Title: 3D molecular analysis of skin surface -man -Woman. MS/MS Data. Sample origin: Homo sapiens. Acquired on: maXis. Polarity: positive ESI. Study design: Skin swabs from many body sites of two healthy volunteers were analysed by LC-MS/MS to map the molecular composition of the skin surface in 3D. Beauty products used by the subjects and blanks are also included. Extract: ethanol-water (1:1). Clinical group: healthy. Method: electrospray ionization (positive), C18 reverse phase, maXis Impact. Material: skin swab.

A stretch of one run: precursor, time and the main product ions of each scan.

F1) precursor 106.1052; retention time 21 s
strong (>30%): 104.054 104.082 104.106

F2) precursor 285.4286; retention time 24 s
strong (>30%): 110.073 132.103 134.107 139.034 144.978 145.055 152.061 153.056 156.077 156.104 167.069 168.074 212.050 212.105 216.998 222.060 229.218 240.003 240.089 247.049 268.089 283.149

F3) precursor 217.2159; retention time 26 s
strong (>30%): 116.069 116.088 117.057 132.080 132.103 134.059 159.117 166.089 167.108 172.060 173.137 174.054 183.100 201.126 213.862 215.119

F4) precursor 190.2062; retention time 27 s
strong (>30%): 102.090 112.025 130.047 132.104 136.926 143.116 144.098 149.963 150.954 151.946 152.036 156.069 171.095 174.068 180.078 188.133
medium (5-30%): 133.164 171.955

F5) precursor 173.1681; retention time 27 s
strong (>30%): 111.040 113.024 115.955 126.949 129.016 129.120 134.998 139.081 140.963 150.056 152.044 155.109 158.114 159.070 171.101

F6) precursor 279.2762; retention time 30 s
strong (>30%): 114.093 136.075 136.929 150.100 166.084 171.114 172.076 179.945 193.109 211.168 219.088 219.132 245.222 260.106 261.166 262.096 263.173 266.161 273.107 277.170
medium (5-30%): 198.968

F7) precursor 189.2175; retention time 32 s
strong (>30%): 105.973 106.055 122.945 131.084 132.102 138.988 143.113 144.039 144.958 149.952 150.030 163.966 174.045 177.087 186.990 187.088

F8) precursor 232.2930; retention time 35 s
strong (>30%): 106.039 123.117 146.990 171.123 172.064 185.015 185.080 191.907 193.979 194.007 206.133 207.963 222.124 230.152

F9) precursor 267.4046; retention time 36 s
strong (>30%): 76.032 96.087 98.983 100.035 145.102 149.013 149.132 168.065 187.996 190.081 206.135 207.057 219.016 229.208 231.149 255.030
medium (5-30%): 245.162

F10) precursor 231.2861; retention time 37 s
strong (>30%): 105.031 119.871 142.960 161.959 173.034 183.112 191.992 213.044 229.121 229.152
medium (5-30%): 162.000 185.075 189.949 190.962 212.989

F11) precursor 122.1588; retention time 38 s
strong (>30%): 89.022 105.069 111.039
medium (5-30%): 104.099 106.082 120.022 120.079

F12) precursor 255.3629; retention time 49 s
strong (>30%): 137.130 153.124 163.063 166.062 193.002 195.907 202.119 207.108 210.060 213.921 229.211 235.233 237.217
medium (5-30%): 239.266 246.105

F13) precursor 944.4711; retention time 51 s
strong (>30%): 227.077 431.132 554.126 644.000 646.997 651.621 724.918 728.405 744.751 746.984 772.376 777.472 799.013 839.474 858.479 889.247

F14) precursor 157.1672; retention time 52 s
strong (>30%): 110.974 111.896 111.986 128.951 138.029 141.110 141.960 142.062 155.033
medium (5-30%): 113.942

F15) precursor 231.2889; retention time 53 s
strong (>30%): 113.964 118.087 127.076 176.054 176.974 229.113 229.155
medium (5-30%): 127.950 128.958 135.947 145.930 151.092 178.183 188.023 188.936 189.960 204.136 213.076 229.211

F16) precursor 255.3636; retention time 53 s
strong (>30%): 107.082 120.074 149.133 157.117 172.973 181.136 219.210 220.077 236.125 239.155
medium (5-30%): 179.143

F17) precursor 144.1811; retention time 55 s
strong (>30%): 107.082 110.097 125.097 128.985

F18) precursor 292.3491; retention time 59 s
strong (>30%): 160.132
medium (5-30%): 93.127 121.098 122.916 141.023 160.098 161.137 203.051 212.974 235.095 247.107 251.035 263.232 264.302 273.213 274.049

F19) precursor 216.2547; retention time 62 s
strong (>30%): 133.924 157.076 197.154 198.139
medium (5-30%): 179.092

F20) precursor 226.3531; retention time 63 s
strong (>30%): 114.943 118.085 131.972 137.963 143.961 155.068 175.152 179.058 183.109 183.926 202.045 208.063 209.092 209.149 211.108 215.017

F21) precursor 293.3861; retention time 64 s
strong (>30%): 135.115 160.133 161.133 209.075
medium (5-30%): 83.964 140.105 154.069 158.920 168.024 177.957 231.116 245.075 252.969 276.132 277.105
weak (<5%): 82.053

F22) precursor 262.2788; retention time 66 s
strong (>30%): 118.066 120.067 120.085 131.002 132.102 143.127 144.989 163.015 170.122 174.989 198.108 199.048 205.092 215.055 215.178 219.055 244.119 245.119 245.184
medium (5-30%): 173.786 205.175 243.030

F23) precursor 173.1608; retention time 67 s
strong (>30%): 100.957 125.057 125.995 126.986 130.007 139.038 147.009 157.044 157.097 158.026 158.116 162.916 164.987

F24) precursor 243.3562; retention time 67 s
strong (>30%): 102.091 118.089 129.103 135.113 181.157 183.101 184.099 203.048 206.199 212.144 224.974 229.136 234.959 241.141
medium (5-30%): 223.048 223.961

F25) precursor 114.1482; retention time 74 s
strong (>30%): 110.973

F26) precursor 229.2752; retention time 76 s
strong (>30%): 113.964 127.071 128.952 131.965 143.944 146.989 152.052 183.001 183.110 186.928 186.957 209.184 209.993 210.983 211.108 211.128
medium (5-30%): 153.173 171.060 184.112 192.903

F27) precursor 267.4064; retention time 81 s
strong (>30%): 97.082 120.082 120.954 137.092 137.132 142.983 166.087 177.004 189.990 206.971 211.200 221.029 224.989 226.112 226.166 231.121 233.955 250.984 251.165 251.189 264.981 265.137

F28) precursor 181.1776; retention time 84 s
strong (>30%): 97.975 109.101 113.963 133.032 137.060 138.061 139.962 141.957 141.976 143.980 159.970 161.056 178.063

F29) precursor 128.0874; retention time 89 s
strong (>30%): 127.037

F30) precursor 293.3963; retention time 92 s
strong (>30%): 96.080 98.105 139.037 142.121 143.106 160.135 168.999 169.918 194.113 194.183 201.013 209.951 226.946 233.084 247.042 247.966 248.122 253.055 277.222 291.158 291.212 291.267

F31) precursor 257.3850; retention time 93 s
strong (>30%): 127.075 177.052 187.010 191.026 211.100 219.019 219.098 219.213 220.964 221.032 223.045 239.162

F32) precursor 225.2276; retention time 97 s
strong (>30%): 109.100 110.975 133.102 139.960 142.959 145.933 163.074 170.121 176.010 182.951 185.945 185.983 186.975 191.179 202.120 205.130 207.061 213.021 223.060 223.093 223.167 223.206

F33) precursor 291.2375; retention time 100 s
strong (>30%): 111.042 139.038 160.131
medium (5-30%): 94.062 95.051 109.119 123.042 124.049 125.058 132.078 142.123 151.035 161.058 165.057 177.113 183.100 188.120 198.003 205.036 217.063 253.017 289.206

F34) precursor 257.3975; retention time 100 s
strong (>30%): 97.069 133.086 151.091 163.150 167.139 174.985 175.069 184.995 185.043 191.178 195.124 237.219 239.144

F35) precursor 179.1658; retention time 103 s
strong (>30%): 111.988 146.047 176.970

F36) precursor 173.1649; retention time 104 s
strong (>30%): 112.026 119.016 125.098 131.038 137.062 145.960 146.994 153.101 154.093 155.031 155.103 156.008 158.015 158.119 170.969 171.104

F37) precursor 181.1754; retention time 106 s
strong (>30%): 97.058 97.969 100.926 115.008 125.060 139.004 139.968 141.891 141.956 159.969 165.101

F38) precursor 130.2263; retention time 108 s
strong (>30%): 110.975 113.060 113.969 113.995 114.101
medium (5-30%): 82.969

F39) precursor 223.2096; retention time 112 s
strong (>30%): 80.092 115.044 118.942 137.098 138.062 141.958 148.975 164.921 165.126 175.077 175.860 176.999 177.996 182.986 184.843 195.099 195.124 196.993 204.953 205.087 217.775 221.164

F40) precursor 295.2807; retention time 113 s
strong (>30%): 103.056 120.077 123.085 159.069 159.964 160.129 161.138 162.105 166.085 175.043 182.080 194.938 232.095 246.827 248.951 257.250 277.176 278.101 293.167 293.247
medium (5-30%): 210.944 249.840

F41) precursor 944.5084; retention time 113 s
strong (>30%): 279.084 327.885 392.174 403.133 479.018 493.042 494.943 541.894 581.179 609.472 679.810 703.097 712.064 754.108 759.933 822.592 856.293 861.298 909.072 910.224 923.987 926.692

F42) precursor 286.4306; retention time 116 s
strong (>30%): 98.095 110.036 112.030 141.060 166.972 197.050 203.055 225.111 226.998 236.998 251.163 253.100 255.111 256.858 267.155 270.191 284.176
medium (5-30%): 128.097

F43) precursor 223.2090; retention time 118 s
strong (>30%): 97.968 101.948 110.072 113.957 132.976 141.961 143.963 154.934 160.988 162.179 163.095 165.055 167.078 167.109 175.028 186.144 202.016 202.064 204.919 206.916 207.053 221.027

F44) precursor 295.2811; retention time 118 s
strong (>30%): 120.082 160.131 166.085 293.248
medium (5-30%): 90.108 91.107 98.980 103.056 111.049 115.049 118.000 121.083 142.068 161.134 224.985 232.105 235.049 237.079 238.963 239.237 268.151 272.013

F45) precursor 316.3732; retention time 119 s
strong (>30%): 99.043 102.089 107.878 124.967 129.886 137.045 145.022 175.088 196.969 199.094 203.005 216.115 219.011 222.073 223.100 256.129

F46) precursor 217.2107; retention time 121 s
strong (>30%): 100.058 101.024 113.970 119.083 121.107 144.080 162.943 163.950 183.102 184.107
medium (5-30%): 99.042 128.982 150.030 167.068 169.139 173.077 176.989 183.076 215.200

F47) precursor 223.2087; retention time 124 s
strong (>30%): 118.026 141.956 153.087 166.046 168.005 184.038 188.981 193.010 207.130 209.079

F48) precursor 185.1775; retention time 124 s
strong (>30%): 98.963 112.030 116.969 121.046 123.081 125.992 127.044 129.994 139.075 141.956 153.052 165.088 166.092 167.100 170.054 183.097

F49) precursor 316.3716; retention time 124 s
strong (>30%): 102.097 116.071 149.054 159.062 161.058 164.088 171.146 172.186 176.085 178.076 197.081 202.144 207.065 261.124 263.152 272.995 274.055 277.041 281.101 285.003 293.909 297.149

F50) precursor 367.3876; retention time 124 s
strong (>30%): 98.984 145.020 167.068 169.098 196.029 223.094 240.100 261.066 283.098 305.246 307.147 324.196 348.188 363.243 365.139 365.264
medium (5-30%): 339.994

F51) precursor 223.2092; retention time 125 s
strong (>30%): 91.055 115.006 117.073 147.117 160.945 175.144 182.971 207.134 221.057

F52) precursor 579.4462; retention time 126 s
strong (>30%): 139.042 183.111 188.981 191.030 228.810 231.106 264.072 270.048 272.946 273.071 281.163 289.069 291.083 292.086 323.109 405.075 409.092 427.095 429.117 533.104 564.225 573.937

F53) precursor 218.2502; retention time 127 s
strong (>30%): 183.099
medium (5-30%): 96.086 125.096 128.985 142.045 148.021 148.086 153.089 165.088 185.071

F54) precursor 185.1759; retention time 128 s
strong (>30%): 97.965 111.040 119.083 125.057 139.035 141.959 142.962 143.954 144.100 153.053 165.087 167.106 170.009 171.933 183.099
medium (5-30%): 110.036 113.961 126.061 127.048 169.984 170.054 183.067

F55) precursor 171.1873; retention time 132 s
strong (>30%): 84.065 100.988 107.088 110.973 111.009 126.035 128.985 141.060 141.988 142.059 152.044 161.051 169.051

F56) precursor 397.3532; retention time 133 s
strong (>30%): 88.050 110.084 167.070 198.068 202.817 223.097 255.124 259.061 267.116 271.151 279.198 285.073 286.028 286.904 309.072 339.180 341.180 363.142 365.012 379.102 381.178 381.266

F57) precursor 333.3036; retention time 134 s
strong (>30%): 95.127 106.042 137.060 146.059 167.069 181.065 185.079 186.057 191.104 198.110 211.237 231.114 233.188 243.031 262.118 272.059 275.107 288.098 291.078 295.169 313.157 325.092

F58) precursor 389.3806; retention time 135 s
strong (>30%): 138.051 139.079 185.035 193.078 245.105 245.981 265.087 285.113 290.077 299.189 302.263 316.040 317.662 321.154 346.096 351.156 355.067 371.193 387.167
medium (5-30%): 225.065 336.772 339.858

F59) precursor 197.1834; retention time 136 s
strong (>30%): 113.070 151.039
medium (5-30%): 181.099 195.088 195.124

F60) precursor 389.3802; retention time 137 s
strong (>30%): 123.043 163.077 167.067 179.974 193.078 213.103 213.167 214.109 235.280 246.140 274.117 285.167 293.066 303.194 309.939 327.057 338.919 341.165 350.187 354.007 354.108 387.155
